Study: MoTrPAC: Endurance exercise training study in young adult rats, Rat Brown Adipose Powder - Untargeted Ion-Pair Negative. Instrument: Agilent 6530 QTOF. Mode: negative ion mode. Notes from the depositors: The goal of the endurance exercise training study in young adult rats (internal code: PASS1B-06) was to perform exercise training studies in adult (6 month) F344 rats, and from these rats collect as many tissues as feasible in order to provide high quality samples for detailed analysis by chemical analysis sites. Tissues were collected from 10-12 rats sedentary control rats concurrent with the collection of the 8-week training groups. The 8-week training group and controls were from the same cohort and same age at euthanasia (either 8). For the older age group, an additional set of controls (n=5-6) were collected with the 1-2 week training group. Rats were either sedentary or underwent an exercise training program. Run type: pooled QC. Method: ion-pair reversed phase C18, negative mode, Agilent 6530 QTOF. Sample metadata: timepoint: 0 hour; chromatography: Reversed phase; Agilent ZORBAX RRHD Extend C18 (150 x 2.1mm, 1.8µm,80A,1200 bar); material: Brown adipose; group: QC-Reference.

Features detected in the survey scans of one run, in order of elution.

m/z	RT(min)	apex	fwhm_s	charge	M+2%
355.158	16.10	2.3e3	6	-	-
510.166	16.10	2.3e3	7	-	-
549.343	16.11	4.9e3	6	1	-
612.344	16.11	4.7e3	7	-	-
611.368	16.11	3.8e3	7	-	-
434.170	16.11	2.6e3	8	-	-
608.394	16.11	2.5e3	6	1	-
644.450	16.13	2.0e3	4	-	-
889.590	16.16	3.1e3	8	1	-
612.547	16.16	2.7e3	11	-	-
498.244	16.16	2.0e3	5	-	-
886.613	16.18	4.1e3	8	1	-
732.454	16.18	2.8e3	6	-	-
720.479	16.18	2.7e3	6	-	-
854.626	16.18	2.4e3	6	1	-
1080.949	16.18	1.9e3	22	-	-
950.882	16.18	1.9e3	10	-	-
971.726	16.20	7.9e3	6	1	32
749.491	16.20	7.9e3	6	1	15
752.466	16.20	7.4e3	7	1	11
717.504	16.20	7.0e3	5	1	-
381.173	16.20	6.2e3	7	1	17
939.740	16.20	5.2e3	6	1	26
530.232	16.20	5.2e3	9	1	-
533.207	16.20	5.1e3	9	1	-
646.426	16.20	2.8e3	5	1	-
618.183	16.20	2.8e3	7	-	-
685.518	16.20	2.6e3	4	1	-
983.814	16.20	2.6e3	9	-	-
837.445	16.20	2.6e3	7	1	-
754.670	16.20	2.4e3	7	1	-
615.210	16.20	2.0e3	10	-	-
429.209	16.20	1.9e3	7	-	-
1021.743	16.20	1.9e3	4	1	-
527.257	16.21	3.3e3	9	1	-
682.420	16.21	2.2e3	9	1	51
317.224	16.21	2.2e3	7	-	-
427.167	16.21	2.2e3	7	-	-
1053.725	16.21	2.1e3	5	-	-
535.410	16.21	1.9e3	10	-	-
